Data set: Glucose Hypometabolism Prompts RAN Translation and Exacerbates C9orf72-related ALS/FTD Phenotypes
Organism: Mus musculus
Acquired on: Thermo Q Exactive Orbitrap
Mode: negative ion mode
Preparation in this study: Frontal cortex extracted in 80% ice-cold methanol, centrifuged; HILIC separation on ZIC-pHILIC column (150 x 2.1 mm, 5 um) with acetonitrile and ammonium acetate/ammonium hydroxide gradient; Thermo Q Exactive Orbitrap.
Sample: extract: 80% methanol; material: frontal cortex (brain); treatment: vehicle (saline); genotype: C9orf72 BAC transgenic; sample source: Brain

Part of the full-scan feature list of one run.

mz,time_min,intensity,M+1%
312.908,10.74,4.9e4,-
105.032,10.74,4.5e4,-
698.078,10.74,4.4e4,-
89.046,10.74,4.3e4,-
248.054,10.74,4.2e4,-
232.082,10.74,3.4e4,-
336.898,10.74,3.4e4,-
213.017,10.74,3.1e4,-
203.056,10.74,2.9e4,-
134.865,10.76,3.0e5,-
146.046,10.76,3.0e5,-
318.076,10.76,2.6e5,-
168.836,10.76,2.3e5,-
390.981,10.76,2.2e5,14
307.114,10.76,2.0e5,-
259.093,10.76,1.7e5,-
123.045,10.76,1.6e5,-
136.863,10.76,1.5e5,-
269.014,10.76,1.4e5,-
217.063,10.76,1.2e5,-
314.881,10.76,1.1e5,-
312.885,10.76,9.4e4,-
330.918,10.76,9.2e4,-
365.001,10.76,8.1e4,-
246.020,10.76,7.1e4,-
313.880,10.76,5.3e4,-
240.112,10.76,5.0e4,-
310.881,10.76,4.5e4,-
304.048,10.76,4.3e4,-
332.059,10.76,4.2e4,-
493.052,10.76,3.8e4,-
223.997,10.76,3.6e4,-
345.995,10.76,3.5e4,-
127.999,10.76,3.4e4,-
86.025,10.76,3.1e4,-
132.954,10.78,2.8e5,-
294.993,10.78,2.4e5,-
114.056,10.78,2.3e5,-
71.014,10.78,1.9e5,-
561.111,10.78,1.7e5,20
246.057,10.78,1.3e5,-
313.004,10.78,1.2e5,-
83.014,10.78,1.0e5,-
228.981,10.78,9.8e4,-
197.808,10.78,8.6e4,-
228.984,10.78,7.4e4,-
176.056,10.78,5.1e4,-
384.060,10.78,5.1e4,-
300.039,10.78,4.9e4,-
229.084,10.78,4.5e4,-
389.985,10.78,4.4e4,-
533.135,10.78,4.2e4,-
183.006,10.78,3.7e4,-
166.022,10.78,3.7e4,-
305.064,10.78,3.6e4,-
131.957,10.78,3.5e4,-
228.900,10.78,3.1e4,-
502.010,10.80,2.6e5,-
471.070,10.80,2.5e5,13
92.928,10.80,2.1e5,-
94.925,10.80,1.7e5,-
586.177,10.80,1.6e5,27
169.834,10.80,1.4e5,-
520.020,10.80,1.2e5,-
163.025,10.80,1.2e5,-
245.006,10.80,1.2e5,-
167.836,10.80,1.0e5,-
243.027,10.80,9.3e4,-
152.996,10.80,8.1e4,-
172.001,10.80,7.6e4,-
293.997,10.80,7.2e4,-
108.902,10.80,7.0e4,-
360.087,10.80,6.6e4,-
302.055,10.80,5.9e4,-
208.002,10.80,5.9e4,-
125.001,10.80,5.3e4,-
171.831,10.80,4.8e4,-
311.883,10.80,4.5e4,-
323.091,10.80,4.2e4,-
371.974,10.80,4.0e4,-
155.071,10.80,3.4e4,-
134.894,10.82,2.3e5,-
378.104,10.82,1.5e5,-
406.022,10.82,1.0e5,-
136.891,10.82,8.7e4,-
139.007,10.82,5.7e4,-
227.011,10.82,5.2e4,-
132.946,10.82,4.1e4,-
316.877,10.82,3.8e4,-
654.177,10.82,3.7e4,-
176.981,10.82,2.9e4,-
346.124,10.82,2.3e4,-
688.171,10.84,1.1e5,-
753.085,10.84,8.7e4,-
444.033,10.84,7.8e4,-
450.029,10.84,7.1e4,-
537.098,10.84,5.5e4,-
214.996,10.84,5.1e4,-
246.098,10.84,4.1e4,-
616.060,10.84,3.3e4,-
377.096,10.84,2.8e4,-
164.012,10.84,2.5e4,-
715.100,10.86,1.1e5,-
406.010,10.86,1.0e5,-
587.080,10.86,6.2e4,-
748.164,10.86,5.9e4,-
898.165,10.86,4.7e4,-
172.025,10.86,4.6e4,-
372.051,10.86,4.6e4,-
117.075,10.86,3.0e4,-
876.184,10.88,2.7e5,29
556.093,10.88,1.8e5,24
122.025,10.88,1.7e5,-
116.972,10.88,1.6e5,-
86.516,10.88,1.4e5,-
565.098,10.88,1.2e5,-
77.016,10.88,1.1e5,-
520.071,10.88,1.0e5,-
127.003,10.88,7.6e4,-
192.958,10.88,6.7e4,-
78.958,10.88,6.0e4,-
77.015,10.88,5.6e4,-
139.051,10.88,4.4e4,-
403.098,10.88,4.1e4,-
78.957,10.88,4.0e4,-
99.020,10.88,3.6e4,-
112.999,10.90,2.6e5,-
542.113,10.90,1.7e5,20
78.959,10.90,9.2e4,-
228.064,10.90,8.8e4,-
122.985,10.90,8.2e4,-
207.014,10.90,7.5e4,-
401.101,10.90,7.4e4,-
158.046,10.90,5.3e4,-
550.099,10.90,4.6e4,-
142.014,10.90,3.4e4,-
199.170,10.90,2.4e4,-
383.046,10.92,2.9e5,-
381.031,10.92,2.4e5,-
249.055,10.92,1.9e5,-
379.015,10.92,1.2e5,-
78.919,10.92,1.1e5,-
346.224,10.92,9.0e4,-
633.123,10.92,8.1e4,-
712.187,10.92,6.4e4,-
171.139,10.92,5.4e4,-
147.020,10.92,4.4e4,-
171.077,10.92,4.3e4,-
399.041,10.92,4.0e4,-
215.993,10.92,3.6e4,-
200.020,10.92,3.4e4,-
427.979,10.92,3.4e4,-
179.046,10.92,2.8e4,-
401.057,10.94,2.1e5,-
428.058,10.94,1.2e5,-
299.025,10.94,1.2e5,-
268.930,10.94,6.0e4,-
245.078,10.94,5.7e4,-
387.077,10.94,5.7e4,-
270.928,10.94,5.4e4,-
425.146,10.94,4.4e4,-
405.017,10.94,4.2e4,-
281.015,10.94,3.7e4,-
154.051,10.94,3.5e4,-
321.046,10.94,3.3e4,-
197.056,10.94,3.0e4,-
87.045,10.94,2.8e4,-
271.959,10.96,1.5e5,-
288.056,10.96,5.8e4,-
119.025,10.96,3.5e4,-
243.077,10.96,2.0e4,-
252.935,10.98,2.6e5,-
254.933,10.98,2.4e5,-
230.066,10.98,2.1e5,-
269.961,10.98,1.7e5,-
154.027,10.98,1.2e5,-
334.126,10.98,1.1e5,-
230.114,10.98,1.0e5,-
151.051,10.98,6.1e4,-
294.028,10.98,5.6e4,-
72.574,10.98,4.3e4,-
120.012,10.98,4.1e4,-
119.039,10.98,3.7e4,-
290.954,10.98,2.7e4,-
80.917,11.00,2.1e5,-
78.919,11.00,1.7e5,-
675.121,11.00,9.1e4,-
836.204,11.00,6.4e4,-
178.815,11.00,5.2e4,-
377.001,11.00,5.1e4,-
101.061,11.00,4.5e4,-
217.083,11.00,4.0e4,-
234.033,11.00,3.7e4,-
180.813,11.00,2.9e4,-
92.975,11.00,2.8e4,-
113.049,11.00,2.4e4,-
170.833,11.02,1.5e5,-
254.882,11.02,1.4e5,-
168.836,11.02,1.2e5,-
252.884,11.02,1.1e5,-
137.035,11.02,9.1e4,-
593.143,11.02,8.9e4,-
172.830,11.02,8.5e4,-
287.063,11.02,7.9e4,-
306.105,11.02,7.5e4,-
140.919,11.02,7.0e4,-
159.030,11.02,4.1e4,-
176.817,11.02,3.6e4,-
150.056,11.02,3.5e4,-
164.035,11.02,3.4e4,-
167.046,11.02,3.3e4,-
113.061,11.02,3.1e4,-
288.956,11.02,2.7e4,-
192.066,11.02,2.6e4,-
272.089,11.04,2.9e5,10
489.142,11.04,2.7e5,20
496.087,11.04,1.5e5,30
796.226,11.04,1.1e5,-
125.899,11.04,7.0e4,-
333.049,11.04,6.5e4,-
115.076,11.04,4.9e4,-
516.113,11.04,4.9e4,-
364.035,11.04,4.8e4,-
960.222,11.04,4.5e4,-
286.911,11.04,4.1e4,-
185.082,11.04,3.9e4,-
371.985,11.04,2.7e4,-
498.103,11.06,2.2e5,26
76.521,11.06,1.8e5,-
288.066,11.06,1.4e5,-
232.979,11.06,6.4e4,-
389.996,11.06,4.2e4,-
254.078,11.06,4.1e4,-
205.071,11.06,3.0e4,-
222.765,11.06,2.5e4,-
139.040,11.06,2.5e4,-
142.917,11.08,7.7e4,-
367.989,11.08,5.3e4,-
920.243,11.08,5.1e4,61
143.046,11.08,4.6e4,-
175.061,11.08,4.2e4,-
150.002,11.08,4.1e4,-
165.067,11.08,3.8e4,-
305.345,11.08,3.3e4,-
119.030,11.08,3.2e4,-
213.026,11.08,2.8e4,-
173.957,11.08,2.5e4,-
635.141,11.10,3.0e5,33
431.090,11.10,1.6e5,15
305.939,11.10,1.4e5,-
306.222,11.10,1.2e5,-
306.047,11.10,9.3e4,-
344.032,11.10,5.5e4,-
169.087,11.10,5.0e4,-
404.053,11.10,3.5e4,-
356.058,11.10,3.4e4,-
257.175,11.10,3.4e4,-
503.162,11.10,3.2e4,-
268.086,11.10,3.1e4,-
797.229,11.10,2.9e4,-
126.056,11.10,2.8e4,-
99.006,11.12,1.8e5,-
299.037,11.12,1.7e5,-
123.056,11.12,6.0e4,-
154.087,11.12,5.7e4,-
109.029,11.12,4.2e4,-
657.124,11.12,3.5e4,-
481.100,11.14,1.7e5,-
324.093,11.14,1.1e5,-
156.912,11.14,8.6e4,-
280.103,11.14,7.1e4,-
157.087,11.14,6.6e4,-
212.998,11.14,6.0e4,-
166.054,11.14,4.2e4,-
89.002,11.14,3.6e4,-
563.182,11.14,3.6e4,-
125.043,11.14,3.2e4,-
128.072,11.14,2.9e4,-
391.021,11.14,2.9e4,-
114.936,11.16,1.9e5,-
356.975,11.16,1.7e5,-
211.001,11.16,1.5e5,-
475.111,11.16,1.5e5,-
371.082,11.16,1.0e5,-
125.900,11.16,9.4e4,-
236.004,11.16,7.1e4,-
355.979,11.16,6.3e4,-
135.050,11.16,4.2e4,-
493.108,11.18,1.0e5,-
374.053,11.18,7.2e4,-
343.091,11.18,4.7e4,-
95.025,11.18,4.5e4,-
320.062,11.20,2.9e5,-
379.068,11.20,1.2e5,-
128.030,11.20,1.0e5,-
357.026,11.20,8.1e4,-
244.013,11.20,6.1e4,-
514.996,11.20,5.5e4,-
103.003,11.20,3.4e4,-
146.036,11.22,3.2e5,-
175.041,11.22,2.0e5,-
330.979,11.22,1.4e5,-
188.056,11.22,1.1e5,-
331.046,11.22,9.6e4,-
337.062,11.22,8.4e4,-
278.002,11.22,8.2e4,-
357.133,11.22,7.9e4,-
278.998,11.24,3.2e5,-
113.024,11.24,2.7e5,-
234.991,11.24,2.6e5,-
330.063,11.24,2.2e5,-
329.111,11.24,1.7e5,-
349.041,11.24,1.3e5,-
337.089,11.24,9.9e4,-
334.071,11.24,4.2e4,-
317.057,11.24,3.5e4,-
293.099,11.26,2.4e5,-
522.087,11.26,1.9e5,-
122.025,11.26,1.8e5,-
283.264,11.26,1.5e5,-
145.805,11.26,1.3e5,-
244.022,11.26,9.9e4,-
127.003,11.26,9.9e4,-
331.055,11.26,9.6e4,-
173.045,11.26,9.1e4,-
419.009,11.26,8.7e4,-
86.000,11.26,3.3e4,-
71.014,11.28,2.4e5,-
436.023,11.28,1.9e5,-
174.708,11.28,1.5e5,-
201.021,11.28,1.3e5,-
392.051,11.28,4.3e4,-
89.762,11.28,2.8e4,-
634.152,11.30,2.4e5,-
504.090,11.30,2.2e5,-
74.025,11.30,1.5e5,-
300.039,11.30,8.1e4,-
147.020,11.30,7.4e4,-
154.062,11.30,6.6e4,-
129.032,11.30,6.4e4,-
87.766,11.30,3.9e4,-
372.030,11.32,6.3e4,-
234.033,11.32,6.1e4,-
202.072,11.34,3.2e5,-
374.041,11.34,2.8e5,-
85.029,11.34,2.0e5,-
257.028,11.34,1.6e5,-
238.020,11.34,1.6e5,-
663.131,11.34,1.5e5,-
125.900,11.34,1.4e5,-
321.087,11.34,1.3e5,-
139.003,11.34,9.8e4,-
100.040,11.34,8.6e4,-
152.035,11.34,7.6e4,-
428.026,11.34,2.6e4,-
393.047,11.36,2.8e5,-
487.099,11.36,2.5e5,-
386.065,11.36,1.7e5,29
356.975,11.36,1.6e5,-
376.040,11.36,1.2e5,-
158.082,11.36,1.2e5,-
164.071,11.36,8.2e4,-
358.035,11.36,4.9e4,-
193.013,11.36,3.9e4,-
122.025,11.38,1.5e5,-
127.003,11.38,1.2e5,-
563.182,11.38,7.4e4,-
378.103,11.38,6.1e4,-
127.897,11.38,5.2e4,-
131.046,11.38,5.1e4,-
115.076,11.38,3.0e4,-
330.044,11.40,2.4e5,21
391.032,11.40,1.0e5,-
429.057,11.40,7.3e4,-
171.066,11.40,6.8e4,-
236.004,11.40,2.9e4,-
391.021,11.40,2.2e4,-
766.107,11.42,2.8e5,30
301.065,11.42,2.4e5,-
620.136,11.42,1.4e5,-
265.020,11.42,7.4e4,-
94.030,11.42,5.7e4,-
125.047,11.42,3.4e4,-
272.088,11.42,2.8e4,-
161.045,11.44,2.8e5,-
96.009,11.44,7.6e4,-
442.055,11.44,6.5e4,-
151.051,11.44,5.9e4,-
141.030,11.44,5.1e4,-
503.162,11.44,4.8e4,-
153.019,11.44,4.0e4,-
343.117,11.44,2.8e4,-
304.060,11.46,8.3e4,-
303.023,11.46,7.3e4,-
306.047,11.46,7.0e4,-
557.080,11.46,3.0e4,-
169.061,11.46,2.7e4,-
346.983,11.47,3.0e5,-
362.077,11.47,2.7e5,-
295.002,11.47,2.1e5,-
